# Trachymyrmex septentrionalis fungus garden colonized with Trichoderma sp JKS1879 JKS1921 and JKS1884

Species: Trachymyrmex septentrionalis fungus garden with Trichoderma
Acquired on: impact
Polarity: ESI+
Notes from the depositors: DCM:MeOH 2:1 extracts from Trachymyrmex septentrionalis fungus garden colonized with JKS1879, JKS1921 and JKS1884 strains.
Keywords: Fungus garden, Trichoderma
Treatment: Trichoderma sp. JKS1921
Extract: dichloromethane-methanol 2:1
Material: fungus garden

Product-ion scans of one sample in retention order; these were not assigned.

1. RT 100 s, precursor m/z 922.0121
142.9427 = 0.031
233.0856 = 0.037
283.0663 = 0.037
287.9933 = 0.032
297.0915 = 0.030
306.1251 = 0.032
330.0166 = 0.035
413.1658 = 0.033
483.0802 = 0.035
508.1790 = 0.035
560.9396 = 0.037
622.0169 = 0.067
622.0614 = 0.030
644.0227 = 0.113
685.0681 = 0.031
789.9908 = 0.043
922.0099 = 1.000

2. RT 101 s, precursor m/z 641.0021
98.0997 = 0.064
116.0778 = 0.049
185.9450 = 0.055
292.9916 = 0.051
325.1278 = 0.049
353.8180 = 0.055
426.0582 = 0.060
522.3505 = 0.049
541.0089 = 0.064
562.0059 = 0.083
602.0221 = 1.000
603.0289 = 0.114
603.0582 = 0.120
622.0285 = 0.049
637.9721 = 0.074
640.9974 = 0.174

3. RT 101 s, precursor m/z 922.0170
221.9204 = 0.033
241.0688 = 0.028
261.1015 = 0.029
267.1047 = 0.032
297.1282 = 0.042
298.0597 = 0.034
302.0040 = 0.032
304.0775 = 0.032
358.1341 = 0.030
362.0819 = 0.028
586.0883 = 0.027
622.0368 = 0.100
705.9846 = 0.027
715.0748 = 0.026
789.9894 = 0.033
922.0179 = 1.000

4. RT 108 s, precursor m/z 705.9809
152.9770 = 0.055
296.0862 = 0.065
326.1680 = 0.049
338.1765 = 0.076
341.1025 = 0.091
437.4270 = 0.060
454.1955 = 0.053
455.9921 = 0.051
539.8571 = 0.052
539.9955 = 0.061
553.1818 = 0.049
582.0258 = 0.115
598.2145 = 0.055
602.0235 = 0.701
603.0114 = 0.074
622.0287 = 0.073
643.9175 = 0.063
644.0093 = 1.000
645.0215 = 0.242
685.9808 = 0.101
686.9959 = 0.073
705.9824 = 0.560

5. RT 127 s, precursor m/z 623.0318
269.9377 = 0.040
289.9422 = 0.080
290.9281 = 0.042
291.9379 = 0.043
329.9575 = 0.044
331.9531 = 0.132
333.9491 = 0.042
351.9599 = 0.088
352.9479 = 0.040
353.9550 = 0.051
393.9694 = 0.234
413.9745 = 0.164
415.9713 = 0.151
455.9873 = 0.206
457.9824 = 0.062
475.9922 = 0.229
477.9878 = 0.387
478.9854 = 0.048
540.0055 = 1.000
541.0093 = 0.105
558.0170 = 0.336
623.0315 = 0.930

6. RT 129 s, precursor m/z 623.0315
269.9383 = 0.047
287.9469 = 0.048
289.9431 = 0.072
290.9268 = 0.046
329.9577 = 0.043
331.9531 = 0.113
351.9603 = 0.085
353.9560 = 0.055
373.9651 = 0.043
393.9695 = 0.233
395.9657 = 0.049
413.9772 = 0.151
415.9716 = 0.143
455.9869 = 0.198
457.9814 = 0.063
475.9933 = 0.232
477.9883 = 0.417
478.9893 = 0.043
540.0064 = 1.000
541.0104 = 0.121
558.0163 = 0.323
623.0327 = 0.910

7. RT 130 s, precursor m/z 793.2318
125.0975 = 0.031
217.1684 = 0.039
266.0036 = 0.050
267.1232 = 0.031
288.1617 = 0.030
305.0472 = 0.037
391.0436 = 0.037
401.1826 = 0.036
404.0779 = 0.041
423.1391 = 0.030
425.4536 = 0.037
444.1396 = 0.029
543.1010 = 0.033
554.0891 = 0.034
557.1521 = 0.034
564.1218 = 0.031
622.0576 = 0.039
685.2034 = 0.029
791.1111 = 0.040
791.2313 = 0.094
791.5184 = 0.030
793.2325 = 1.000

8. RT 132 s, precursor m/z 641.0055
171.1169 = 0.051
213.1360 = 0.052
276.0852 = 0.059
304.1277 = 0.049
346.9987 = 0.053
359.2251 = 0.055
365.0186 = 0.052
371.2076 = 0.055
391.9785 = 0.062
426.9132 = 0.051
455.9765 = 0.087
495.5396 = 0.057
500.1062 = 0.054
540.0074 = 0.052
548.9574 = 0.053
582.0128 = 0.062
596.1266 = 0.046
602.0263 = 1.000
603.0294 = 0.049
623.1788 = 0.048

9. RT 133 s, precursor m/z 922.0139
248.0969 = 0.027
281.0659 = 0.031
297.1324 = 0.030
297.1651 = 0.052
301.0708 = 0.174
302.0787 = 0.072
303.0195 = 0.032
315.0907 = 0.031
453.0840 = 0.032
453.9552 = 0.030
477.0344 = 0.033
485.2205 = 0.028
489.1295 = 0.028
612.0909 = 0.030
631.0577 = 0.028
677.9879 = 0.045
709.2430 = 0.028
741.1082 = 0.032
902.2070 = 0.033
922.0144 = 1.000

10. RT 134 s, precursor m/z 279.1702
102.0510 = 0.073
108.0489 = 0.576
110.0637 = 0.108
120.0823 = 0.075
122.0721 = 0.140
123.0834 = 0.067
124.0914 = 0.639
128.9874 = 0.062
133.1001 = 0.069
147.0971 = 0.064
156.0149 = 0.164
165.0159 = 0.076
179.0386 = 0.067
186.0364 = 0.231
194.0833 = 0.071
204.0446 = 1.000
205.0404 = 0.138
213.1152 = 0.116
216.0343 = 0.066
222.0417 = 0.068
234.1087 = 0.063
256.0030 = 0.066

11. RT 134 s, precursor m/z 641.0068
187.1357 = 0.068
194.0877 = 0.065
273.0930 = 0.090
281.1390 = 0.075
283.1480 = 0.086
308.0844 = 0.090
322.1438 = 0.066
349.0498 = 0.070
368.0033 = 0.067
380.2187 = 0.059
393.1759 = 0.076
499.1820 = 0.059
518.0050 = 0.075
532.1259 = 0.067
540.0049 = 0.102
582.0288 = 0.086
602.0277 = 1.000
603.0408 = 0.145
633.5198 = 0.063

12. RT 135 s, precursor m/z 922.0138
203.9612 = 0.037
250.9133 = 0.039
301.0726 = 0.271
302.0373 = 0.033
302.0768 = 0.047
303.0768 = 0.058
308.0673 = 0.035
331.1281 = 0.037
549.1160 = 0.035
584.0950 = 0.034
641.1150 = 0.033
689.1190 = 0.033
922.0183 = 1.000

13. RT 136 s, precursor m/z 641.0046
167.0319 = 0.062
191.0668 = 0.052
195.1125 = 0.051
304.0532 = 0.061
327.0901 = 0.073
331.0110 = 0.102
358.1960 = 0.057
379.1251 = 0.078
397.1937 = 0.054
401.9076 = 0.082
453.1125 = 0.077
517.9956 = 0.111
543.6125 = 0.052
562.0204 = 0.063
582.0153 = 0.071
582.0457 = 0.078
602.0264 = 1.000
603.0226 = 0.095
605.0666 = 0.062
641.0126 = 0.061

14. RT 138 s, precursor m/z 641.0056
201.8112 = 0.077
269.0545 = 0.091
279.0878 = 0.227
297.0846 = 0.108
301.0832 = 0.095
315.1721 = 0.090
317.1712 = 0.082
323.1529 = 0.084
333.1813 = 0.139
339.4184 = 0.078
353.0205 = 0.077
353.1188 = 0.100
367.2310 = 0.090
373.1255 = 0.079
455.1371 = 0.081
512.2725 = 0.090
533.1021 = 0.090
582.0060 = 0.098
601.9196 = 0.103
602.0256 = 1.000
603.0305 = 0.150
641.0001 = 0.202

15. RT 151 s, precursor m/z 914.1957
213.1258 = 0.052
271.0468 = 0.022
291.0832 = 0.022
291.1578 = 0.111
292.1575 = 0.052
293.1722 = 1.000
294.1724 = 0.140
295.0765 = 0.106
295.1823 = 0.041
323.2138 = 0.041
359.1158 = 0.030
644.0144 = 0.141

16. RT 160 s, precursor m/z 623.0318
269.9376 = 0.041
287.9479 = 0.050
289.9429 = 0.072
291.9409 = 0.049
331.9537 = 0.117
333.9482 = 0.045
351.9582 = 0.087
353.9552 = 0.043
373.9657 = 0.043
393.9706 = 0.246
395.9686 = 0.049
413.9779 = 0.153
415.9718 = 0.154
455.9861 = 0.207
457.9845 = 0.071
475.9934 = 0.232
477.9895 = 0.406
478.9857 = 0.054
540.0057 = 1.000
541.0085 = 0.106
558.0159 = 0.322
623.0326 = 0.945

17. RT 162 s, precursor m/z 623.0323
269.9386 = 0.040
287.9460 = 0.047
289.9440 = 0.066
290.9254 = 0.039
291.9379 = 0.045
329.9565 = 0.046
331.9522 = 0.107
351.9596 = 0.091
353.9553 = 0.056
393.9702 = 0.245
413.9765 = 0.147
415.9727 = 0.153
455.9867 = 0.207
457.9817 = 0.060
475.9922 = 0.242
477.9887 = 0.381
478.9892 = 0.047
540.0065 = 1.000
541.0074 = 0.118
558.0170 = 0.368
559.0175 = 0.053
623.0319 = 0.926

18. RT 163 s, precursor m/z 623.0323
269.9369 = 0.045
287.9496 = 0.046
289.9443 = 0.061
290.9284 = 0.041
329.9588 = 0.043
331.9538 = 0.114
351.9594 = 0.096
353.9551 = 0.044
373.9640 = 0.045
393.9694 = 0.247
395.9657 = 0.045
413.9754 = 0.164
415.9720 = 0.141
455.9861 = 0.186
457.9828 = 0.052
475.9934 = 0.235
477.9889 = 0.363
540.0059 = 1.000
541.0088 = 0.101
558.0164 = 0.333
559.0200 = 0.043
623.0324 = 0.904

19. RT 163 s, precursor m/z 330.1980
110.0758 = 0.329
116.0742 = 0.242
138.0698 = 0.104
157.0985 = 0.069
166.0643 = 0.546
171.1502 = 0.196
173.1306 = 0.194
209.1406 = 0.260
213.1225 = 0.201
218.1290 = 0.059
219.1306 = 0.070
220.1079 = 0.253
233.1394 = 0.424
234.1383 = 0.060
237.1364 = 1.000
238.1389 = 0.159
251.1486 = 0.123
261.1363 = 0.455
262.1367 = 0.125
279.1442 = 0.361
280.1477 = 0.064
287.1842 = 0.070

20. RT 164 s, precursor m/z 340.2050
95.0560 = 0.070
113.0646 = 1.000
115.0928 = 0.153
116.0736 = 0.172
120.0854 = 0.088
180.1035 = 0.054
182.1175 = 0.139
194.1315 = 0.151
195.1137 = 0.293
196.1150 = 0.045
199.1824 = 0.252
209.1311 = 0.149
210.1135 = 0.076
211.1587 = 0.088
212.1386 = 0.180
227.1410 = 0.118
228.1304 = 0.058
238.1187 = 0.045
245.1527 = 0.064
275.1016 = 0.079
323.2085 = 0.104
324.1968 = 0.077

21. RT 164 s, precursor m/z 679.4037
95.0542 = 0.058
113.0638 = 0.371
115.0901 = 0.077
182.1194 = 0.229
195.1147 = 0.160
209.1300 = 0.146
212.1405 = 0.126
227.1401 = 0.221
310.1757 = 0.054
323.2053 = 0.127
324.1919 = 0.234
339.1917 = 0.147
341.2162 = 0.188
435.2636 = 0.077
548.3093 = 0.088
549.3392 = 0.240
550.3284 = 0.124
551.3238 = 0.083
567.3504 = 0.250
568.3478 = 0.071
661.3877 = 0.105
679.4032 = 1.000

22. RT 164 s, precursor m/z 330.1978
110.0756 = 0.245
116.0746 = 0.237
138.0697 = 0.085
166.0632 = 0.413
171.1518 = 0.124
173.1311 = 0.064
178.1360 = 0.045
185.1659 = 0.047
199.1450 = 0.040
209.1421 = 0.090
213.1255 = 0.175
220.1109 = 0.194
223.1592 = 0.060
231.1723 = 0.048
233.1410 = 0.238
237.1349 = 1.000
238.1389 = 0.128
251.1480 = 0.077
261.1347 = 0.370
262.1387 = 0.069
279.1461 = 0.289
287.1884 = 0.062

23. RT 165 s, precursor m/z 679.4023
113.0644 = 0.397
182.1170 = 0.252
195.1139 = 0.257
209.1301 = 0.108
212.1409 = 0.134
213.1265 = 0.088
227.1412 = 0.212
255.1487 = 0.076
310.1728 = 0.186
323.2068 = 0.121
324.1936 = 0.258
341.2176 = 0.255
435.2586 = 0.069
437.2772 = 0.089
438.2736 = 0.060
454.2666 = 0.065
549.3369 = 0.141
550.3348 = 0.145
567.3552 = 0.166
568.3441 = 0.095
661.3848 = 0.143
679.4012 = 1.000

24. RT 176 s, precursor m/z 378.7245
116.0743 = 0.170
120.0844 = 0.129
166.0616 = 0.197
195.1156 = 0.107
204.0689 = 0.125
209.1390 = 0.169
210.1472 = 0.110
213.1256 = 0.510
220.1095 = 0.160
233.1362 = 0.188
233.1676 = 0.095
237.1361 = 0.427
238.1404 = 0.089
250.1217 = 0.094
251.1390 = 0.123
261.1351 = 0.308
279.1444 = 0.153
332.2116 = 0.102
350.2156 = 0.649
351.2194 = 0.200
376.1977 = 1.000
377.1963 = 0.186

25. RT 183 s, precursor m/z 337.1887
105.0766 = 0.053
120.0878 = 0.079
143.1206 = 0.287
161.0981 = 0.049
166.0879 = 0.321
177.1024 = 0.120
178.0150 = 0.055
178.0518 = 1.000
178.0897 = 0.094
179.0581 = 0.148
186.0953 = 0.051
206.0455 = 0.207
219.1179 = 0.049
223.1084 = 0.185
224.7544 = 0.056
227.1129 = 0.077
227.1469 = 0.062
229.1290 = 0.053
243.1389 = 0.049
247.0861 = 0.055
313.2023 = 0.057
335.1485 = 0.060

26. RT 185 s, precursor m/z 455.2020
119.0367 = 0.035
119.0749 = 0.023
120.0850 = 0.068
132.0844 = 0.650
133.0876 = 0.087
146.0975 = 0.022
178.0891 = 1.000
179.0937 = 0.121
200.1387 = 0.062
250.1012 = 0.050
251.1107 = 0.027
260.0908 = 0.031
261.0223 = 0.021
278.1010 = 0.149
291.1673 = 0.025
296.1129 = 0.787
297.1143 = 0.130

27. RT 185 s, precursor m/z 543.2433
157.1056 = 0.297
159.0853 = 0.252
181.1019 = 0.226
183.1204 = 0.275
187.1147 = 0.233
199.1485 = 0.214
201.0918 = 0.321
213.0840 = 0.265
213.1226 = 0.289
213.1640 = 0.270
214.1200 = 0.294
223.1488 = 1.000
224.1490 = 0.223
241.1580 = 0.949
242.1624 = 0.289
251.1450 = 0.583
259.1708 = 0.215
269.1523 = 0.903
283.1698 = 0.399
287.1648 = 0.278
297.1463 = 0.515
311.1610 = 0.233

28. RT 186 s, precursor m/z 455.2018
101.0272 = 0.024
105.0743 = 0.067
116.0742 = 0.060
119.0359 = 0.031
119.0786 = 0.038
120.0854 = 0.107
131.0754 = 0.037
132.0843 = 0.770
133.0881 = 0.105
178.0883 = 1.000
179.0920 = 0.165
183.1111 = 0.027
191.1120 = 0.029
200.1414 = 0.030
201.1271 = 0.024
217.1757 = 0.034
245.1692 = 0.028
250.1113 = 0.047
278.1030 = 0.201
296.1126 = 0.722
297.1149 = 0.178
455.1985 = 0.053

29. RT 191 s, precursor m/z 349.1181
120.0826 = 0.061
133.1038 = 0.038
145.0532 = 0.061
146.0639 = 0.031
166.0921 = 0.057
178.0506 = 0.056
192.0636 = 0.038
205.0687 = 0.033
212.0733 = 0.068
213.0700 = 0.034
214.0583 = 0.045
220.1020 = 0.037
240.0647 = 0.670
241.0709 = 0.447
242.0804 = 0.071
245.0897 = 0.032
263.1048 = 0.043
267.0910 = 0.036
286.0488 = 0.032
305.1198 = 0.035
321.1228 = 0.078
349.1164 = 1.000

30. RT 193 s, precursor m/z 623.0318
289.9437 = 0.055
291.9405 = 0.045
311.9481 = 0.038
329.9587 = 0.041
331.9527 = 0.108
333.9495 = 0.039
351.9590 = 0.087
353.9564 = 0.049
373.9626 = 0.040
393.9691 = 0.231
413.9760 = 0.144
415.9713 = 0.135
455.9851 = 0.193
457.9811 = 0.064
475.9937 = 0.224
477.9890 = 0.393
478.9845 = 0.044
540.0049 = 1.000
541.0074 = 0.120
558.0169 = 0.306
559.0217 = 0.043
623.0321 = 0.899
